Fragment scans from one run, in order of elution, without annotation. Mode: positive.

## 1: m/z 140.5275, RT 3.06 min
peak_mz abundance
96.0807 0.05
97.0658 0.03
97.9622 0.03
98.9741 1.00
113.9607 0.08
116.9838 0.16
123.0417 0.03
138.0233 0.11

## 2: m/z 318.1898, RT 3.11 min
peak_mz abundance
84.0431 0.07
115.0723 0.15
116.0198 0.07
130.0556 0.10
144.1009 0.07
157.0847 0.08
184.1249 0.08
187.0735 0.07
189.1242 0.10
203.0472 0.08
203.1019 0.13
241.1061 0.09
316.1885 0.14
318.1925 1.00

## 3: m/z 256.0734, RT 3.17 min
peak_mz abundance
84.0786 0.08
88.0364 0.10
112.0493 1.00
113.0576 0.12
120.0786 0.07
131.0046 0.07
132.9558 0.14
155.9738 0.42
165.1941 0.08
173.9821 0.23
175.1259 0.09
219.1336 0.19
243.0761 0.10
256.0725 0.09

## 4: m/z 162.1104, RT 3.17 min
peak_mz abundance
82.0692 0.11
130.9975 0.11
136.0620 0.07
138.0550 0.08
138.9918 0.13
144.0164 0.04
144.0796 0.08
145.0776 0.05
162.1108 1.00

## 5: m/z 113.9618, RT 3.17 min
peak_mz abundance
90.9465 0.27
96.0075 0.22
100.9439 0.21
113.9614 1.00

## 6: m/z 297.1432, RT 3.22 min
peak_mz abundance
84.0821 0.48
85.0282 1.00
86.0946 1.00
128.0552 0.43
130.0443 0.47
136.0600 0.49
137.0597 1.00
138.9624 0.44
187.1058 0.92
192.0975 1.00
210.1233 0.49
229.1203 0.51
253.1553 0.60
289.7980 0.47

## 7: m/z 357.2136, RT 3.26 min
peak_mz abundance
86.0960 0.18
129.1000 0.25
130.0451 0.19
147.0802 0.28
169.0988 0.16
184.9685 0.16
189.0849 0.21
197.1246 0.18
244.1313 0.51
245.1106 0.68
266.7085 0.16
273.0847 0.16
313.1972 0.16
357.2155 1.00

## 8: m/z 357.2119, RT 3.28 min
peak_mz abundance
129.0995 0.27
130.0462 0.20
141.1010 0.30
148.0579 0.21
186.0815 0.20
187.1444 0.22
197.9396 0.29
224.0763 0.23
245.1123 1.00
303.9596 0.24
317.1034 0.25
340.2013 0.22
355.2022 0.32
357.2160 0.52

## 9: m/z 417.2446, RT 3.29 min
peak_mz abundance
84.0473 0.03
86.0972 0.16
129.1014 0.04
155.1095 0.03
158.0901 0.04
168.1025 0.04
173.1279 0.04
175.1140 0.10
230.1140 0.06
231.1163 0.04
271.1751 0.07
375.2292 0.03
415.2210 0.09
417.2442 1.00

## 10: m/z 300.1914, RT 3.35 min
peak_mz abundance
88.0354 0.11
117.0647 0.08
129.0992 0.09
136.0740 0.09
187.1060 0.61
211.1375 0.12
213.1204 0.10
260.0806 0.09
260.1623 0.12
269.0920 0.09
272.1573 0.09
298.1608 0.26
298.1995 0.15
300.1931 1.00

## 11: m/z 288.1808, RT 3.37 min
peak_mz abundance
83.0487 0.41
84.0807 0.60
85.0623 0.91
131.0514 0.45
157.1002 0.37
159.0698 0.46
175.7919 0.66
188.0407 0.41
211.0238 0.40
215.1374 1.00
227.0808 0.47
238.1384 0.39
252.0354 0.37
286.1815 0.57

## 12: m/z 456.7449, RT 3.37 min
peak_mz abundance
86.0968 0.12
110.0690 0.27
126.0574 0.13
129.1008 0.33
147.1116 0.12
169.0948 0.11
237.1326 0.27
265.9551 0.12
298.1008 0.11
350.2102 0.12
411.7060 0.11
439.1659 0.11
454.2670 0.25
456.7440 1.00

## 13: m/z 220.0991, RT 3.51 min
peak_mz abundance
88.0357 0.12
98.9767 0.18
128.0484 0.09
130.0680 0.10
134.0256 0.08
156.0353 0.07
158.9946 0.09
159.0884 0.12
172.8503 0.07
174.0525 0.10
176.0703 0.10
177.0063 0.08
215.0273 0.10
220.0993 1.00

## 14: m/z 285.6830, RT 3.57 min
peak_mz abundance
84.0781 0.10
86.0943 0.27
116.0694 1.00
129.1012 0.33
143.1132 0.12
159.0910 0.08
181.0953 0.09
184.1075 0.09
208.0906 0.08
213.1490 0.18
226.1193 0.09
243.1432 0.09
277.1694 0.12
285.6858 0.20

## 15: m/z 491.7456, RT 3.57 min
peak_mz abundance
120.0795 0.15
136.0591 0.20
213.1236 1.00
214.1262 0.12
398.1662 0.14
434.7120 0.15
459.6777 0.13
488.7788 0.38
489.2342 0.24
489.2854 0.37
489.6954 0.15
489.7274 0.16
490.1769 0.12
490.2411 0.15

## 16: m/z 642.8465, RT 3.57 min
peak_mz abundance
86.0975 0.30
213.0842 0.22
216.1357 0.35
230.1153 0.22
238.1149 0.23
524.9575 0.22
557.2659 0.23
636.9887 0.23
639.8116 0.23
640.0934 0.39
640.3087 0.38
640.5889 0.31
641.3069 0.24
642.8434 1.00

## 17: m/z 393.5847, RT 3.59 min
peak_mz abundance
84.0425 0.06
86.0965 0.06
129.1001 0.13
136.0603 1.00
137.0600 0.09
159.0922 0.07
172.0872 0.07
178.0717 0.07
187.1421 0.11
197.0879 0.07
243.0894 0.18
341.1186 0.06
348.0704 0.50
349.0722 0.07

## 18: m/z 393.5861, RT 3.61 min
peak_mz abundance
110.0692 0.06
129.0993 0.08
136.0604 1.00
137.0644 0.13
187.1418 0.09
198.0981 0.06
200.0825 0.05
214.0737 0.06
232.0808 0.06
243.0876 0.14
334.0986 0.07
348.0689 0.58
349.0764 0.12
391.9451 0.09

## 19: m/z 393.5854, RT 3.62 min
peak_mz abundance
120.0779 0.05
136.0609 1.00
137.0633 0.14
159.0904 0.07
172.0857 0.06
187.1413 0.05
198.0657 0.08
199.1180 0.06
216.0759 0.06
243.0842 0.16
341.1251 0.08
348.0682 0.54
349.0862 0.08
359.1366 0.12

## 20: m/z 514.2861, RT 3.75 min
peak_mz abundance
86.0943 0.05
129.1021 0.06
157.0958 0.18
185.0929 0.15
215.1371 0.09
217.1165 0.33
330.1980 0.06
409.2148 0.10
409.7184 0.05
511.3036 0.05
512.2365 0.05
512.4951 0.05
512.7633 0.09
514.2864 1.00

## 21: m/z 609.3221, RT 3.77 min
peak_mz abundance
136.0742 0.18
211.1428 0.12
213.1210 0.33
223.1088 0.12
245.1129 0.15
251.1036 0.13
284.1289 0.19
328.1578 0.11
397.2126 0.22
606.2946 0.13
606.9787 0.18
607.3112 0.12
607.7393 0.15
609.3156 1.00

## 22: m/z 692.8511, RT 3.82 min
peak_mz abundance
129.1016 0.18
183.1507 0.19
184.1071 0.14
195.1098 0.15
213.1186 0.13
241.1496 0.14
266.1444 0.14
445.7426 0.13
507.2520 0.13
581.3281 0.13
684.3381 0.15
689.2988 0.17
691.3171 0.16
692.8532 1.00

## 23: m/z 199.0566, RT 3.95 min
peak_mz abundance
97.0646 0.10
98.9754 0.40
115.0476 0.09
121.0591 0.11
135.9996 0.11
140.0045 0.17
155.9723 0.11
158.9972 0.19
159.0744 0.10
171.0935 0.09
176.0228 0.10
177.0063 0.18
190.1333 0.11
199.0575 1.00

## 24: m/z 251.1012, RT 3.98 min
peak_mz abundance
94.0629 0.29
120.0447 0.23
130.0496 0.18
131.0004 0.10
132.0438 0.12
146.0603 0.79
147.0654 0.16
158.0451 0.68
163.0837 0.15
174.0527 0.55
192.0640 0.69
209.0792 0.13
233.0924 0.38
251.1035 1.00

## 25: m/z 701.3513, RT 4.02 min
peak_mz abundance
129.0992 0.25
173.1311 0.12
199.1056 0.12
226.1536 0.24
231.0937 0.14
328.1512 0.49
350.1516 0.13
467.5132 0.10
599.2347 0.11
698.8439 0.11
698.8919 0.11
699.3887 0.13
699.7901 0.10
701.3521 1.00

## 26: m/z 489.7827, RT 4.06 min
peak_mz abundance
84.0797 0.44
86.0936 0.50
102.0527 0.29
127.0858 0.70
129.0679 0.22
129.0997 0.74
155.0814 0.80
181.0990 0.29
213.1227 1.00
229.1332 0.41
268.1647 0.39
353.2548 0.23
487.8265 0.25
489.7795 0.85

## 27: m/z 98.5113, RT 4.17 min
peak_mz abundance
77.9996 0.28
82.9953 0.28
87.0029 1.00
96.0053 0.14

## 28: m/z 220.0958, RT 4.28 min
peak_mz abundance
98.9731 0.18
99.0135 0.11
112.9943 0.07
127.0662 0.07
129.0680 0.17
131.0539 0.06
146.0589 0.06
149.0598 0.12
156.0762 0.09
174.0905 0.26
192.1055 0.07
193.0220 0.07
195.0150 0.06
220.0932 1.00

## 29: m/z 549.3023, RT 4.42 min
peak_mz abundance
86.0944 0.52
120.0780 1.00
129.1014 0.40
130.1050 0.23
232.1281 0.37
318.1776 0.40
417.2494 0.61
526.4993 0.19
546.2900 0.59
546.3287 0.37
546.5428 0.30
546.8256 0.31
547.2968 0.37
549.2994 0.70

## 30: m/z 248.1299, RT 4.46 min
peak_mz abundance
89.0049 0.07
98.9707 0.06
101.0434 0.07
122.0249 0.49
127.1090 0.31
130.0652 0.12
159.0836 1.00
171.0837 0.07
172.0971 0.08
184.0517 0.08
203.1348 0.07
206.0823 0.07
225.0288 0.06
248.1264 0.63

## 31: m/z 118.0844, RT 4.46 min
peak_mz abundance
106.0184 0.13
115.0538 0.09
118.0863 1.00

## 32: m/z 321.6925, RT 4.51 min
peak_mz abundance
126.0209 1.00
127.0229 0.04
128.0158 0.04
321.6916 0.41

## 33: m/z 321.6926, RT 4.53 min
peak_mz abundance
126.0205 1.00
130.0894 0.07
214.1059 0.05
223.1438 0.05
227.0761 0.05
241.0990 0.06
242.0937 0.05
255.1092 0.05
256.1101 0.11
284.1119 0.07
285.1108 0.06
302.1251 0.11
303.1031 0.08
321.6899 0.41

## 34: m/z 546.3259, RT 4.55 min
peak_mz abundance
86.0967 0.54
110.0687 0.27
196.1455 0.13
201.1137 0.12
214.1515 0.21
224.1377 0.13
244.1646 0.55
245.1616 0.13
470.2527 0.22
537.3217 0.31
538.6527 0.13
544.2811 0.22
544.8007 0.23
546.3261 1.00

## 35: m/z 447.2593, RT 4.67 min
peak_mz abundance
120.0765 0.19
141.1042 0.16
217.1319 0.20
221.0104 0.14
245.1285 0.12
273.0765 0.15
282.1751 0.12
300.1885 0.18
316.1646 0.19
390.2161 0.12
407.3315 0.13
433.6968 0.13
445.1733 0.12
447.2627 1.00

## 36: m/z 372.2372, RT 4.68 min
peak_mz abundance
85.0260 0.20
120.0769 0.11
121.0992 0.12
160.0772 0.11
213.0765 0.14
215.1021 0.17
223.1124 0.10
260.1450 0.11
295.1678 0.11
301.1241 0.14
354.1785 0.12
370.1510 0.11
370.2266 0.20
372.2386 1.00

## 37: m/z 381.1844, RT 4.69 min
peak_mz abundance
81.0671 0.13
118.0860 0.11
120.0790 0.89
121.0862 0.16
166.0615 0.12
207.1209 0.28
235.1182 0.13
247.0959 0.11
261.0865 0.11
297.1271 0.12
329.0382 0.11
358.1720 0.18
370.7023 0.13
381.1842 1.00

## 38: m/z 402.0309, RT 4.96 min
peak_mz abundance
86.0943 0.07
116.0654 0.07
187.1043 0.06
213.0062 0.08
281.0416 0.08
317.0668 0.21
339.1610 0.07
345.0430 0.08
361.0028 0.62
370.0144 0.07
379.0143 1.00
380.0147 0.17
381.0172 0.08
397.0224 0.21

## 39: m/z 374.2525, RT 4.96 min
peak_mz abundance
122.0185 0.08
127.1070 0.12
135.1178 0.10
171.1381 0.13
186.1282 0.08
213.1488 0.09
239.1110 0.09
297.0226 0.11
315.1736 0.10
316.0435 0.08
319.0096 0.09
348.9738 0.08
372.2326 0.20
374.2537 1.00

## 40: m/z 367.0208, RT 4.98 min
peak_mz abundance
110.0632 0.11
128.9669 0.10
137.0795 0.12
153.0889 0.10
176.0994 0.13
189.1082 0.10
220.9114 0.12
278.1949 0.10
287.0596 0.36
304.0461 0.10
315.0928 0.11
317.1935 0.12
365.1917 0.35
367.0230 1.00

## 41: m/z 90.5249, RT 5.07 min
peak_mz abundance
87.0043 1.00
87.0638 0.03
88.0214 0.15

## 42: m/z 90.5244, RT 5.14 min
peak_mz abundance
82.9975 0.12
87.0030 1.00
88.0044 0.11

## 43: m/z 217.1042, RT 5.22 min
peak_mz abundance
83.0586 0.09
93.0648 0.07
98.9765 0.08
116.9918 0.12
131.0841 0.07
132.9523 0.10
134.9659 0.10
139.9989 0.09
157.0031 0.08
169.0430 0.10
174.9910 0.11
175.0493 0.13
194.9881 0.08
217.1051 1.00

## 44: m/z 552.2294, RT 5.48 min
peak_mz abundance
148.0031 0.08
478.2613 0.12
479.2688 0.05
496.2744 0.07
500.2396 0.09
514.2809 0.05
516.2112 0.11
518.2566 0.08
532.2986 0.07
534.2170 0.14
535.2219 0.05
536.2338 0.06
536.2648 0.08
552.2299 1.00

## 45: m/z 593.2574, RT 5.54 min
peak_mz abundance
86.0938 0.11
269.1234 0.08
521.2879 0.08
536.2383 0.13
552.2324 1.00
553.2336 0.24
554.2408 0.32
555.2361 0.10
570.2387 0.93
571.2440 0.25
572.2081 0.09
572.2423 0.11
581.2583 0.09
587.0924 0.08

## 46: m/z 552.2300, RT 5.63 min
peak_mz abundance
109.0993 0.02
175.1147 0.02
184.0690 0.03
251.1183 0.02
458.6849 0.02
478.5853 0.02
481.2381 0.02
508.3530 0.02
510.4982 0.03
524.2266 0.03
527.0028 0.03
534.2247 0.07
536.3430 0.03
552.2303 1.00

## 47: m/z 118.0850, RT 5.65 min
peak_mz abundance
94.0108 0.07
118.0846 1.00

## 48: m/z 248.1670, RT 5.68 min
peak_mz abundance
107.0838 0.09
115.0713 0.10
124.0883 0.07
135.1114 0.09
153.1269 0.19
154.1290 0.14
171.1451 0.14
179.0724 0.10
229.0871 0.08
231.1014 0.09
231.1425 1.00
232.1464 0.09
233.1409 0.10
248.1669 0.39

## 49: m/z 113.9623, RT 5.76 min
peak_mz abundance
90.9430 0.08
100.9415 0.11
113.9637 1.00

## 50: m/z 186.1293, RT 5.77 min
peak_mz abundance
98.9735 0.17
99.0599 0.13
123.1150 0.13
127.0920 0.18
140.0003 0.37
145.1026 0.27
146.0192 0.49
153.0644 0.14
162.0065 0.18
163.1151 1.00
164.0550 0.24
181.1232 0.38
183.0208 0.13
186.1296 0.40

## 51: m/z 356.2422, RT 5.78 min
peak_mz abundance
79.0529 0.03
121.1041 0.04
122.0269 0.04
132.0113 0.05
135.1147 0.20
144.0981 0.04
153.1302 0.10
210.0640 0.04
227.0474 0.03
293.9477 0.03
299.1942 0.05
302.3087 0.04
342.6739 0.03
356.2416 1.00

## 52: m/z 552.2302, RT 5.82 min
peak_mz abundance
110.0696 0.09
115.9585 0.10
120.0751 0.12
159.0921 0.08
161.0980 0.08
489.9421 0.07
516.3162 0.10
517.3194 0.08
518.1822 0.07
526.9883 0.12
527.5024 0.07
534.2334 0.07
535.2231 0.08
552.2314 1.00

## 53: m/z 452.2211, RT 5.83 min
peak_mz abundance
120.0800 1.00
126.0248 0.08
146.0652 0.12
147.1141 0.08
211.1478 0.12
238.0953 0.09
243.1122 0.08
270.1906 0.11
279.1671 0.53
280.1748 0.09
321.1225 0.14
413.3092 0.10
450.1989 0.10
450.3258 0.10

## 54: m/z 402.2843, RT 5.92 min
peak_mz abundance
81.0684 0.03
85.0267 0.06
121.0994 0.07
137.0642 0.04
146.0538 0.04
155.1389 0.05
181.1580 0.10
207.0314 0.04
291.1963 0.05
325.1940 0.04
363.0074 0.04
387.7850 0.03
390.6829 0.04
402.2840 1.00

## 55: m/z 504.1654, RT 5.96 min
peak_mz abundance
130.0469 0.12
157.0759 0.09
196.1003 0.12
253.1255 0.13
258.1097 0.13
265.0317 0.09
274.1074 0.10
319.6851 0.09
339.0518 0.18
440.1478 0.10
444.2107 0.10
459.5092 0.09
465.2884 0.09
504.1677 1.00

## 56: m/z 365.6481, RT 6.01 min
peak_mz abundance
130.0872 0.04
201.0875 0.04
226.1062 0.04
236.1084 0.07
245.1188 0.11
265.7639 0.04
266.1167 0.04
275.1230 0.12
282.1389 0.05
287.1271 0.11
305.1418 1.00
306.1408 0.11
364.0955 0.04
365.6505 0.07

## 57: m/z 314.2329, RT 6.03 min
peak_mz abundance
78.0494 0.06
81.0630 0.06
85.0277 0.15
135.1155 0.07
179.0957 0.07
194.9491 0.07
247.9976 0.08
256.9419 0.06
265.0833 0.10
285.7323 0.06
287.1357 0.07
297.1316 0.07
307.2498 0.06
314.2343 1.00

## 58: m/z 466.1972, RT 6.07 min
peak_mz abundance
167.0978 0.22
197.1113 0.23
208.0703 0.17
263.0793 0.19
282.1543 0.18
297.2365 0.21
344.7446 0.17
391.0237 0.19
407.1907 0.22
409.1993 0.17
451.1678 0.20
463.2239 0.23
464.2776 1.00
466.1936 0.89

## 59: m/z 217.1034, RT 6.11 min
peak_mz abundance
84.1080 0.07
111.0413 0.08
130.0621 0.06
134.8871 0.11
135.0030 0.06
153.9348 0.09
158.9971 0.07
174.9582 0.09
175.9701 0.08
176.9946 0.06
197.0090 0.08
198.1542 0.08
203.0741 0.11
217.1023 1.00

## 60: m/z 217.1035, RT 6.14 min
peak_mz abundance
100.9951 0.10
105.0398 0.12
109.0969 0.07
131.9700 0.19
133.9252 0.08
134.9982 0.09
151.9694 0.12
152.0999 0.09
169.0627 0.08
176.9786 0.12
177.1431 0.10
203.0290 0.09
214.0916 0.10
217.1028 1.00

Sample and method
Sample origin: Mus musculus
Instrument: maXis
Project: CalTech murine model autism study
MassIVE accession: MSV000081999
